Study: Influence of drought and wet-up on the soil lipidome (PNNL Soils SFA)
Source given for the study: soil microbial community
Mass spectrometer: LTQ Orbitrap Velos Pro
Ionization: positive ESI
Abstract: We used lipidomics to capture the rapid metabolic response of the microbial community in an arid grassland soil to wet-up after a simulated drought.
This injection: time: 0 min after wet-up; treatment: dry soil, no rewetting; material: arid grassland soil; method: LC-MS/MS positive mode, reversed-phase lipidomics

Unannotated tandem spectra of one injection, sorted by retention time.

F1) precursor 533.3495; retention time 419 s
{"mass_to_charge": [409.1982,431.1409,447.3046,463.3259,465.2999,475.4349,477.2581,487.3972,497.3390,505.2318,514.6660,515.3789,516.3218,533.3551], "RelativeIntensity": [62,62,84,62,238,70,489,62,96,61,128,999,92,589]}

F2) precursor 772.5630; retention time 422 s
{"mass_to_charge": [245.2505,263.2144,280.2162,281.2284,298.1969,419.1741,475.2565,704.4700,714.5820,736.5327,737.5476,754.4589,755.3710,772.5743], "RelativeIntensity": [22,46,123,34,667,38,255,28,25,39,41,999,89,134]}

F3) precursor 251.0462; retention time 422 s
{"mass_to_charge": [151.9380,153.1683,163.0895,169.2156,177.1316,179.0827,191.1999,193.0858,195.0361,205.2556,209.1119,215.0551,223.1092,233.1788], "RelativeIntensity": [56,42,49,65,61,45,136,33,270,118,103,99,102,999]}

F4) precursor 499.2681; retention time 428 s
{"mass_to_charge": [147.0447,153.0507,171.0498,299.1409,317.1691,335.1878,431.2335,463.2886,480.3719,481.2754], "RelativeIntensity": [121,90,51,76,107,999,36,30,27,802]}

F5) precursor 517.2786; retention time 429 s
{"mass_to_charge": [335.1060,353.1255,393.2964,415.4320,429.2520,431.2067,443.2980,449.2068,459.3883,461.1924,472.3355,481.4181,499.3412,500.3648], "RelativeIntensity": [53,192,40,33,43,49,40,158,48,194,53,101,999,96]}

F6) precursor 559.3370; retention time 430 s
{"mass_to_charge": [290.2880,372.2979,490.3723,491.3190,501.3440,503.3089,513.3171,515.4741,523.3547,524.4597,527.2999,540.4789,541.3751,542.4089], "RelativeIntensity": [39,51,57,111,76,98,61,49,123,40,52,246,999,59]}

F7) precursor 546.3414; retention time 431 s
{"mass_to_charge": [189.0917,335.2203,337.2473,353.2232,483.3247,499.8929,501.2437,527.4186,528.4174,529.4286], "RelativeIntensity": [40,52,41,689,648,35,999,21,52,145]}

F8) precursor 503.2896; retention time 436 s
{"mass_to_charge": [94.9803,95.0850,133.0855,149.1298,174.0988,180.1848,248.2130,275.1264,282.0404,292.2338,360.2099,417.2249,432.7469,485.3422], "RelativeIntensity": [481,525,999,669,536,446,454,852,438,678,589,772,466,509]}

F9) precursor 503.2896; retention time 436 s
{"mass_to_charge": [355.1727,391.1977,401.2963,411.3003,419.1909,429.3319,435.2427,445.3416,447.2852,457.3946,467.3033,471.3483,485.3205,486.3029], "RelativeIntensity": [65,32,29,114,28,58,54,28,60,33,133,35,999,617]}

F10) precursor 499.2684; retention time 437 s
{"mass_to_charge": [147.0328,153.0143,171.0091,299.1108,317.1125,335.1582,431.1670,443.1725,463.3162,481.2729], "RelativeIntensity": [121,91,55,95,121,988,43,21,44,999]}

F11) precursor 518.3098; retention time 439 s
{"mass_to_charge": [290.3294,353.2440,450.3109,462.2651,482.3757,483.3824,490.4904,499.0956,500.5587,501.3023], "RelativeIntensity": [28,70,30,48,32,194,22,38,476,999]}

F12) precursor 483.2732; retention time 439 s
{"mass_to_charge": [133.0381,147.0268,149.0918,153.0367,171.0173,255.1233,299.0871,301.1252,317.1597,319.1336,335.1546,425.2718,447.3521,465.3223], "RelativeIntensity": [106,89,21,150,209,44,41,93,64,40,999,22,32,151]}
